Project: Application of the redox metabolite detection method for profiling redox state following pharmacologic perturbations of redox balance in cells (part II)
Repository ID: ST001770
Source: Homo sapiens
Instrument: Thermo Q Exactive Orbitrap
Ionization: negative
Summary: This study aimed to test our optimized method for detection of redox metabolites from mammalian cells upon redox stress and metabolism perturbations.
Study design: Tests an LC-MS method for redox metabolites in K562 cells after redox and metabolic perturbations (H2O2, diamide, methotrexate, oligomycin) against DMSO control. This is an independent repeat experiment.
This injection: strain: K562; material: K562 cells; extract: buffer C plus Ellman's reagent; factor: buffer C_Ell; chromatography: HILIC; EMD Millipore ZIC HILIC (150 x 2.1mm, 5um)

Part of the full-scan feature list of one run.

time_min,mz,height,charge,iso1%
5.50,395.941,9.2e4,-,-
5.50,321.001,9.1e4,-,-
5.50,245.039,8.4e4,-,-
5.50,550.046,8.2e4,-,-
5.50,245.047,8.0e4,-,-
5.54,89.047,7.7e5,-,-
5.54,89.014,5.9e5,-,-
5.54,91.031,2.8e5,-,-
5.54,583.016,2.3e5,1,14
5.54,288.041,2.1e5,-,-
5.54,123.999,1.5e5,-,-
5.54,551.042,1.5e5,1,14
5.54,115.021,1.4e5,-,-
5.54,242.176,1.1e5,-,-
5.54,371.066,1.0e5,-,-
5.54,229.959,1.0e5,-,-
5.54,395.945,8.7e4,-,-
5.54,621.092,8.5e4,-,-
5.56,598.082,1.8e5,-,-
5.57,239.060,1.3e5,-,-
5.57,326.188,1.3e5,-,-
5.57,426.969,1.0e5,-,-
5.57,290.041,8.9e4,-,-
5.57,394.909,8.3e4,-,-
5.57,238.109,7.5e4,-,-
5.57,352.991,7.5e4,-,-
5.57,320.102,6.8e4,-,-
5.61,566.110,2.1e5,-,-
5.61,129.056,1.8e5,-,-
5.61,312.173,1.5e5,-,-
5.61,599.084,1.2e5,-,-
5.61,626.956,1.2e5,-,-
5.61,235.134,1.1e5,-,-
5.61,242.982,1.0e5,-,-
5.61,588.092,9.4e4,-,-
5.61,288.053,8.6e4,-,-
5.65,89.015,5.6e5,-,-
5.65,221.013,3.8e5,-,-
5.65,813.927,2.0e5,-,-
5.65,89.040,1.8e5,-,-
5.65,76.970,1.7e5,-,-
5.65,231.012,1.7e5,-,-
5.65,588.991,1.3e5,-,-
5.65,161.009,1.2e5,-,-
5.65,334.095,1.2e5,-,-
5.65,250.145,1.2e5,-,-
5.65,620.066,1.1e5,-,-
5.65,490.940,9.9e4,-,-
5.65,241.145,9.5e4,-,-
5.65,340.204,9.5e4,-,-
5.65,607.223,8.3e4,-,-
5.65,249.150,7.7e4,-,-
5.65,628.946,7.6e4,-,-
5.65,223.029,7.4e4,-,-
5.66,225.034,7.1e4,-,-
5.68,89.031,4.4e5,-,-
5.68,187.049,2.3e5,-,-
5.68,308.990,1.2e5,-,-
5.68,428.933,1.0e5,-,-
5.68,288.918,9.7e4,-,-
5.68,265.148,9.5e4,-,-
5.68,264.045,8.2e4,-,-
5.68,261.079,7.4e4,-,-
5.68,228.206,7.2e4,-,-
5.72,188.046,8.8e5,-,-
5.72,289.038,8.1e5,-,-
5.72,89.029,6.9e5,-,-
5.72,89.033,4.6e5,-,-
5.72,130.082,4.2e5,-,-
5.72,584.978,3.7e5,-,-
5.72,456.940,3.2e5,1,27
5.72,427.941,1.6e5,-,-
5.72,304.104,1.3e5,-,-
5.72,297.883,1.3e5,-,-
5.72,89.004,1.2e5,-,-
5.72,351.979,1.2e5,-,-
5.72,418.943,1.2e5,-,-
5.72,394.924,1.1e5,-,-
5.72,289.030,1.0e5,-,-
5.72,235.040,1.0e5,-,-
5.72,322.687,8.6e4,-,-
5.72,288.053,8.5e4,-,-
5.72,395.016,8.1e4,-,-
5.72,460.901,7.0e4,-,-
5.72,223.040,6.8e4,-,-
5.72,226.084,6.6e4,-,-
5.72,246.066,6.3e4,-,-
5.72,496.887,6.1e4,-,-
5.72,229.959,6.0e4,-,-
5.75,89.034,6.7e5,-,-
5.75,130.092,5.8e5,-,-
5.75,146.046,4.0e5,-,-
5.75,179.056,3.8e5,-,-
5.75,235.122,3.3e5,-,-
5.75,131.085,2.8e5,-,-
5.75,247.063,2.5e5,-,-
5.75,217.036,2.1e5,-,-
5.75,238.128,1.8e5,-,-
5.75,319.598,1.1e5,-,-
5.75,158.127,1.1e5,-,-
5.75,459.328,1.1e5,-,-
5.75,337.013,1.1e5,-,-
5.75,522.912,9.3e4,-,-
5.75,235.171,8.7e4,-,-
5.75,221.155,6.9e4,-,-
5.75,238.109,6.0e4,-,-
5.79,137.105,1.0e6,-,-
5.79,125.047,3.7e5,-,-
5.79,294.994,1.9e5,-,-
5.79,134.047,1.8e5,-,-
5.79,342.599,1.6e5,-,-
5.79,116.929,1.3e5,-,-
5.79,122.968,1.1e5,-,-
5.79,294.180,1.1e5,-,-
5.79,432.921,1.1e5,-,-
5.79,122.025,1.1e5,-,-
5.79,349.059,1.0e5,-,-
5.79,297.244,1.0e5,-,-
5.79,288.918,8.5e4,-,-
5.79,378.971,8.1e4,-,-
5.79,161.046,7.9e4,-,-
5.79,249.150,7.0e4,-,-
5.79,287.022,6.1e4,-,-
5.79,313.165,6.0e4,-,-
5.82,237.125,8.3e5,-,-
5.82,421.227,4.4e5,1,30
5.82,130.094,3.8e5,-,-
5.82,115.040,1.5e5,-,-
5.82,289.102,1.2e5,-,-
5.82,170.010,8.8e4,-,-
5.82,193.008,8.2e4,-,-
5.82,267.074,7.4e4,-,-
5.82,236.125,7.2e4,-,-
5.82,352.972,6.8e4,-,-
5.86,116.072,5.4e5,-,-
5.86,99.009,4.7e5,-,-
5.86,100.986,3.3e5,-,-
5.86,178.072,3.3e5,-,-
5.86,130.093,3.0e5,-,-
5.86,169.098,2.0e5,-,-
5.86,480.073,1.4e5,-,-
5.86,264.161,1.1e5,-,-
5.86,227.005,1.0e5,-,-
5.86,262.098,8.4e4,-,-
5.86,284.268,7.9e4,-,-
5.86,102.056,7.7e4,-,-
5.86,171.067,7.6e4,-,-
5.86,253.145,7.4e4,-,-
5.86,385.026,7.4e4,-,-
5.86,379.098,6.8e4,-,-
5.90,165.077,7.8e5,-,-
5.90,148.044,7.1e5,-,-
5.90,115.077,5.6e5,-,-
5.90,78.986,1.1e5,-,-
5.90,143.072,1.0e5,-,-
5.90,213.186,9.2e4,-,-
5.90,167.994,8.9e4,-,-
5.90,152.035,8.4e4,-,-
5.90,606.960,7.0e4,-,-
5.90,534.026,6.9e4,-,-
5.90,242.176,6.0e4,-,-
5.93,143.108,9.0e5,1,10
5.93,263.095,2.5e5,1,13
5.93,177.041,2.1e5,-,-
5.93,89.034,1.9e5,-,-
5.93,213.982,1.4e5,-,-
5.93,365.091,1.3e5,1,4
5.93,219.078,8.3e4,-,-
5.93,151.981,7.5e4,-,-
5.93,212.002,6.3e4,-,-
5.97,228.994,2.8e5,-,-
5.97,295.886,1.2e5,-,-
5.97,103.999,1.0e5,-,-
5.97,208.986,9.4e4,-,-
5.97,537.010,6.6e4,-,-
6.00,340.071,1.5e5,-,-
6.00,194.991,1.3e5,-,-
6.00,166.023,9.3e4,-,-
6.00,110.025,8.5e4,-,-
6.00,415.010,7.8e4,-,-
6.00,322.060,6.7e4,-,-
6.00,791.947,6.3e4,-,-
6.04,608.976,2.2e5,1,29
6.04,429.153,1.9e5,1,34
6.04,287.008,1.1e5,-,-
6.04,384.097,9.3e4,-,-
6.04,352.214,9.2e4,-,-
6.04,612.949,9.1e4,1,11
6.04,158.127,8.6e4,-,-
6.04,174.077,8.0e4,-,-
6.04,112.012,7.6e4,-,-
6.04,517.212,7.6e4,1,33
6.04,628.038,7.0e4,1,14
6.04,376.046,6.3e4,-,-
6.06,225.065,2.3e5,1,13
6.08,214.120,4.8e5,-,-
6.08,365.037,3.9e5,1,21
6.08,135.971,3.7e5,-,-
6.08,89.021,3.5e5,-,-
6.08,399.082,1.2e5,-,-
